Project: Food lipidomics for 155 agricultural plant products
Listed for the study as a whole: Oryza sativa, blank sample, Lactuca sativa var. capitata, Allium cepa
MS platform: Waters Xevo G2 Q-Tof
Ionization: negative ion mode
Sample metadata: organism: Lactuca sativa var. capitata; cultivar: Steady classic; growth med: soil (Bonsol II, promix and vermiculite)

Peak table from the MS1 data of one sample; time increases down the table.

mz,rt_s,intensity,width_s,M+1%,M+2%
199.809,311,3.7e2,4,-,-
965.535,311,2.8e2,2,-,-
1056.559,311,1.9e2,14,-,-
160.840,311,1.7e2,14,-,-
973.556,312,3.0e2,5,-,-
1006.511,312,2.2e2,5,-,-
935.520,313,6.5e2,8,-,-
1080.413,313,4.3e2,8,-,-
724.608,313,3.2e2,5,-,-
1073.390,313,1.6e2,10,-,-
992.503,314,5.7e2,8,-,-
1040.587,314,1.9e2,8,-,-
985.540,315,1.7e2,11,-,-
1079.420,316,4.9e2,8,-,-
1083.429,316,4.5e2,11,-,-
796.590,316,4.2e2,8,-,-
981.536,317,4.2e2,8,-,-
770.584,317,3.2e2,10,-,-
962.530,317,2.8e2,6,-,-
973.541,317,2.6e2,8,-,-
1021.540,318,6.4e2,9,-,-
957.532,318,5.0e2,12,55,-
1004.549,318,4.5e2,6,-,-
1024.538,319,5.5e2,5,-,-
967.538,319,4.1e2,9,-,-
1046.709,320,5.4e2,6,53,-
769.587,320,4.6e2,5,-,-
1021.578,320,4.3e2,6,-,-
1007.551,320,4.0e2,8,-,-
1068.566,320,1.6e2,4,-,-
1052.579,321,2.5e2,5,-,-
106.040,321,1.8e2,9,-,-
195.813,322,4.3e2,5,-,-
1038.556,322,3.6e2,6,-,-
1036.576,322,3.6e2,6,-,-
763.603,322,3.9e2,7,-,-
1037.557,322,2.7e2,4,-,-
810.618,323,1.9e2,7,-,-
693.581,324,7.0e2,3,-,-
990.558,324,5.7e2,2,-,-
1049.512,324,5.3e2,3,82,-
752.574,324,5.0e2,2,-,-
670.454,324,3.2e2,1,-,-
182.839,324,3.0e2,3,-,-
1066.570,324,2.6e2,5,-,-
1040.546,324,2.2e2,4,-,-
865.647,324,2.2e2,3,-,-
1035.565,324,2.0e2,6,-,-
826.685,324,1.6e2,2,-,-
716.593,324,5.2e2,2,-,-
929.495,324,4.3e2,2,-,-
1020.563,324,3.9e2,2,-,-
874.678,324,3.6e2,2,-,-
195.808,324,3.5e2,2,-,-
495.480,324,3.2e2,3,-,-
826.563,324,3.1e2,3,-,-
803.555,324,2.7e2,2,-,-
199.806,324,2.3e2,3,-,-
1001.570,324,4.1e2,15,-,-
804.580,324,3.7e2,6,-,-
890.668,324,2.4e2,2,-,-
142.882,324,2.2e2,7,-,-
893.653,324,6.1e2,3,-,-
954.539,324,5.0e2,2,-,-
721.618,324,5.0e2,2,-,-
843.592,324,4.7e2,5,-,-
694.458,324,3.3e2,10,-,-
844.610,324,2.4e2,2,-,-
697.469,324,1.8e2,3,-,-
793.437,324,1.6e2,3,-,-
726.614,325,4.8e2,6,-,-
669.458,325,3.7e2,4,-,-
698.591,325,3.5e2,4,-,-
828.587,325,3.0e2,4,-,-
219.845,325,2.6e2,5,-,-
910.644,325,2.0e2,2,-,-
720.620,325,5.4e2,4,-,-
751.610,325,5.1e2,2,-,-
487.479,325,5.0e2,2,-,-
735.554,325,3.7e2,3,-,-
952.519,325,3.4e2,3,-,-
802.555,325,3.3e2,7,-,-
722.611,325,2.8e2,4,-,-
755.629,325,3.7e2,3,-,-
744.616,325,3.4e2,4,-,-
889.671,325,2.2e2,2,-,-
738.635,325,1.9e2,3,-,-
142.885,325,1.9e2,2,-,-
727.628,325,1.6e2,2,-,-
636.592,326,7.0e2,3,-,-
737.611,326,2.4e2,2,-,-
121.039,326,2.0e2,2,-,-
197.811,326,4.4e2,2,-,-
137.009,326,3.2e2,2,-,-
1049.535,326,2.3e2,2,-,-
780.598,326,2.3e2,3,-,-
941.548,326,2.1e2,3,-,-
187.943,326,2.1e2,2,-,-
991.490,326,1.8e2,2,-,-
877.648,326,1.7e2,3,-,-
803.588,326,6.0e2,3,-,-
750.632,326,4.7e2,2,-,-
195.812,326,4.2e2,4,-,-
485.284,326,3.5e2,3,-,-
738.619,326,3.4e2,3,-,-
320.716,326,3.3e2,4,-,-
832.608,326,2.1e2,2,-,-
797.613,326,3.2e2,3,-,-
981.560,326,3.0e2,2,-,-
862.648,326,2.8e2,1,-,-
741.605,326,2.8e2,2,-,-
806.615,326,2.7e2,3,-,-
814.560,326,2.6e2,6,-,-
869.652,326,2.5e2,2,-,-
784.602,326,2.1e2,8,-,-
731.605,327,4.6e2,6,-,-
197.806,327,3.8e2,2,-,-
857.630,327,2.4e2,2,-,-
804.588,327,6.3e2,2,-,-
974.727,327,6.3e2,7,63,-
144.884,327,2.4e2,3,-,-
804.603,327,3.8e2,2,-,-
872.696,327,3.3e2,2,-,-
756.615,327,3.0e2,2,-,-
877.628,327,2.2e2,2,-,-
843.604,327,4.4e2,5,-,-
637.612,327,3.1e2,2,-,-
751.641,327,2.4e2,3,-,-
828.625,327,1.6e2,5,-,-
136.054,328,1.6e2,2,-,-
708.610,328,6.4e2,5,-,-
885.633,328,2.1e2,4,-,-
810.594,328,3.8e2,3,-,-
698.583,328,2.6e2,2,-,-
137.012,328,2.4e2,1,-,-
903.703,328,6.8e2,2,-,-
857.612,328,5.6e2,3,-,-
813.636,328,4.4e2,2,-,-
697.482,328,3.4e2,3,-,-
721.619,328,2.4e2,3,-,-
842.584,329,6.4e2,2,-,-
796.598,329,4.6e2,4,-,-
1016.541,329,1.9e2,2,-,-
127.051,329,1.6e2,11,-,-
107.025,329,1.5e2,4,-,-
995.578,329,5.6e2,8,83,-
919.690,329,4.5e2,4,-,-
622.466,329,4.4e2,3,-,-
974.744,329,3.0e2,5,-,-
1036.567,330,3.4e2,2,-,-
855.639,330,2.4e2,2,-,-
162.839,330,1.7e2,10,-,-
771.593,330,1.6e2,7,-,-
1035.595,330,2.4e2,7,-,-
856.625,330,2.0e2,5,-,-
1071.726,331,6.8e2,6,-,-
1007.547,331,6.3e2,5,-,-
880.638,331,4.9e2,3,-,-
1453.015,331,2.8e2,3,-,-
895.644,331,2.2e2,5,-,-
1060.721,331,1.8e2,5,-,-
1004.573,331,6.9e2,8,-,-
988.573,331,6.6e2,3,-,-
957.533,331,5.0e2,7,-,-
931.529,331,2.2e2,7,-,-
1026.578,331,1.8e2,5,-,-
1013.568,331,1.7e2,5,-,-
1014.539,332,6.0e2,6,-,-
182.839,332,3.4e2,4,-,-
986.549,332,2.5e2,6,-,-
1071.377,332,2.5e2,5,-,-
940.706,332,2.0e2,6,-,-
967.528,332,1.9e2,10,-,-
879.638,333,6.4e2,6,-,-
942.554,333,6.2e2,7,-,-
1006.541,333,6.1e2,7,-,-
195.810,333,5.4e2,5,-,-
961.557,333,4.4e2,6,-,-
1017.572,333,2.6e2,4,-,-
1003.574,334,6.5e2,6,-,-
197.806,334,6.1e2,6,-,-
981.540,334,5.8e2,6,-,-
962.561,334,4.3e2,7,-,-
1008.550,334,4.2e2,7,-,-
1069.382,334,2.3e2,2,-,-
1071.589,334,2.3e2,4,-,-
1027.568,334,1.8e2,5,-,-
1021.495,334,1.6e2,6,-,-
1022.504,335,2.7e2,6,-,-
1005.718,335,2.6e2,6,-,-
531.440,335,6.8e2,6,-,-
862.658,337,2.7e2,6,-,-
669.460,337,4.5e2,4,-,-
843.622,338,4.6e2,4,-,-
199.806,338,2.9e2,8,-,-
898.643,338,6.4e2,6,35,-
887.670,338,3.4e2,4,-,-
194.080,338,2.4e2,2,-,-
860.469,341,5.2e2,6,-,-
843.451,341,4.0e2,6,-,-
